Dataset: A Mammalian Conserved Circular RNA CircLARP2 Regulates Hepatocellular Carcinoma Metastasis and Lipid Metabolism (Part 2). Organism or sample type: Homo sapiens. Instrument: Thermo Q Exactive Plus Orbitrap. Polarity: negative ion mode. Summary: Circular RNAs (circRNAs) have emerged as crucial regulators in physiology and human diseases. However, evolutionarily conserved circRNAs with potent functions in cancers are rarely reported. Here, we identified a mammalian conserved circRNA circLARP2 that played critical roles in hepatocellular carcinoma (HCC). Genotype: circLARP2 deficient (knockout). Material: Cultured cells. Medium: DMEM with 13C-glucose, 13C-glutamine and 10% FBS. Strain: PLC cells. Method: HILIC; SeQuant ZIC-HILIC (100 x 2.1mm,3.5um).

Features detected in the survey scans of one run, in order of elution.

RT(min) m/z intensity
10.60 838.691 1.4e5
10.61 925.664 5.7e5
10.61 993.651 2.4e5
10.61 828.658 2.4e5
10.61 117.919 2.1e5
10.61 245.984 1.9e5
10.61 173.962 1.9e5
10.62 871.723 2.4e5
10.63 861.690 3.7e5
10.63 869.716 2.0e5
10.63 867.710 1.8e5
10.63 865.703 1.6e5
10.63 929.678 1.4e5
10.66 678.605 1.4e5
10.71 148.061 5.9e5
10.71 132.868 5.5e5
10.71 831.660 8.8e5
10.71 899.647 4.2e5
10.71 967.635 3.0e5
10.71 835.674 1.6e5
10.71 845.707 1.5e5
10.71 843.700 1.4e5
10.75 102.957 6.5e5
10.75 132.868 6.3e5
10.78 226.963 5.0e5
10.78 234.981 1.7e5
10.78 101.924 1.4e5
10.79 100.926 5.3e5
10.80 128.950 4.2e5
10.81 102.957 8.0e5
10.81 104.954 4.0e5
10.81 362.938 2.7e5
10.81 324.877 1.5e5
10.82 566.900 1.7e5
10.82 334.906 9.2e5
10.82 402.894 8.6e5
10.82 266.919 5.2e5
10.82 470.881 5.2e5
10.82 538.869 5.0e5
10.82 113.989 4.9e5
10.82 117.919 4.4e5
10.82 200.859 4.0e5
10.82 121.029 3.7e5
10.82 156.981 3.3e5
10.82 113.926 2.1e5
10.82 312.909 2.0e5
10.88 132.868 6.6e5
10.88 606.856 4.2e5
10.88 284.877 3.6e5
10.88 132.942 2.9e5
10.88 222.841 2.9e5
10.88 160.974 2.2e5
10.88 188.903 1.6e5
10.89 498.913 1.9e5
10.90 430.925 2.8e5
10.92 199.931 1.9e5
10.92 129.976 7.0e5
10.94 132.868 6.2e5
10.95 779.569 3.1e5
10.95 710.681 2.5e5
10.95 699.644 2.0e5
10.95 791.609 1.7e5
10.95 796.626 1.4e5
10.96 792.612 2.1e5
10.96 682.591 1.9e5
10.96 784.586 1.7e5
10.96 790.605 1.5e5
10.96 712.687 1.4e5
10.97 129.976 7.7e5
10.97 778.566 5.9e5
10.97 696.634 4.9e5
10.97 706.667 4.2e5
10.97 708.674 3.6e5
10.97 702.653 3.4e5
10.97 707.670 3.3e5
10.97 674.844 3.2e5
10.97 705.664 3.2e5
10.97 700.647 2.9e5
10.97 780.572 2.7e5
10.97 683.594 1.8e5
10.97 789.601 1.7e5
10.97 684.594 1.6e5
10.97 785.589 1.4e5
10.97 711.684 1.4e5
10.97 806.598 1.4e5
10.98 132.923 2.3e5
10.98 102.957 9.0e5
10.98 117.919 3.9e5
10.98 294.950 1.5e5
11.02 102.957 8.1e5
11.03 698.640 2.0e5
11.03 845.676 1.7e5
11.06 118.030 4.3e5
11.06 666.605 2.7e5
11.09 453.926 7.4e5
11.09 742.831 1.8e5
11.10 104.954 3.6e5
11.10 500.853 1.6e5
11.10 986.794 1.5e5
11.10 850.819 3.5e5
